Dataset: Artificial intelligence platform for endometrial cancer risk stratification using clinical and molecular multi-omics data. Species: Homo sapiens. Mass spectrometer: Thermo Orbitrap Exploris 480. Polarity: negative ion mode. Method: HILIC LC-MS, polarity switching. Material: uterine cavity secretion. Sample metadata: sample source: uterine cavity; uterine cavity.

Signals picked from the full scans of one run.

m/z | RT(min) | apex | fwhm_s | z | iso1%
149.061 | 1.45 | 5.9e6 | 8 | 1 | 12
119.976 | 1.46 | 4.8e7 | 45 | 1 | 2
75.009 | 1.46 | 2.1e7 | 22 | 1 | 3
139.040 | 1.46 | 9.2e6 | 9 | 1 | 8
121.030 | 1.47 | 4.1e7 | 24 | 1 | 8
113.024 | 1.49 | 6.7e6 | 7 | - | -
101.061 | 1.51 | 6.6e6 | 11 | - | -
746.515 | 1.52 | 7.2e6 | 10 | - | -
170.997 | 1.53 | 1.2e7 | 18 | - | -
593.479 | 1.53 | 1.1e7 | 26 | - | -
94.981 | 1.54 | 1.2e7 | 7 | - | -
866.590 | 1.54 | 7.3e6 | 12 | 1 | 50
113.024 | 1.55 | 6.8e6 | 3 | - | -
87.009 | 1.56 | 2.7e7 | 6 | - | -
165.056 | 1.56 | 1.1e7 | 23 | - | -
722.515 | 1.57 | 6.4e6 | 11 | 1 | 44
864.576 | 1.58 | 1.0e7 | 13 | 1 | 56
124.007 | 1.58 | 9.1e6 | 19 | - | -
790.539 | 1.58 | 6.4e6 | 11 | 1 | 51
87.009 | 1.62 | 7.8e7 | 3 | - | -
94.981 | 1.62 | 1.2e7 | 4 | - | -
119.976 | 1.63 | 4.3e7 | 30 | - | -
166.018 | 1.63 | 3.0e7 | 24 | 1 | 5
206.024 | 1.63 | 9.8e6 | 20 | 1 | 6
193.029 | 1.63 | 6.1e6 | 24 | 1 | 7
884.566 | 1.64 | 6.2e6 | 12 | 1 | 55
87.009 | 1.66 | 9.3e7 | 3 | - | -
840.576 | 1.69 | 2.0e7 | 14 | 1 | 50
766.539 | 1.69 | 1.2e7 | 15 | 1 | 50
122.976 | 1.70 | 3.8e7 | 14 | - | -
445.333 | 1.73 | 9.8e6 | 35 | 1 | 30
87.009 | 1.74 | 1.1e8 | 9 | 1 | 4
94.981 | 1.74 | 1.1e7 | 5 | - | -
113.024 | 1.74 | 7.1e6 | 16 | - | -
94.981 | 1.80 | 9.2e6 | 5 | - | -
197.032 | 1.80 | 7.2e6 | 12 | 1 | 7
87.009 | 1.84 | 9.8e7 | 7 | - | -
842.591 | 1.88 | 9.0e6 | 15 | 1 | 44
122.976 | 1.91 | 3.3e7 | 4 | - | -
87.009 | 1.93 | 9.5e7 | 11 | - | -
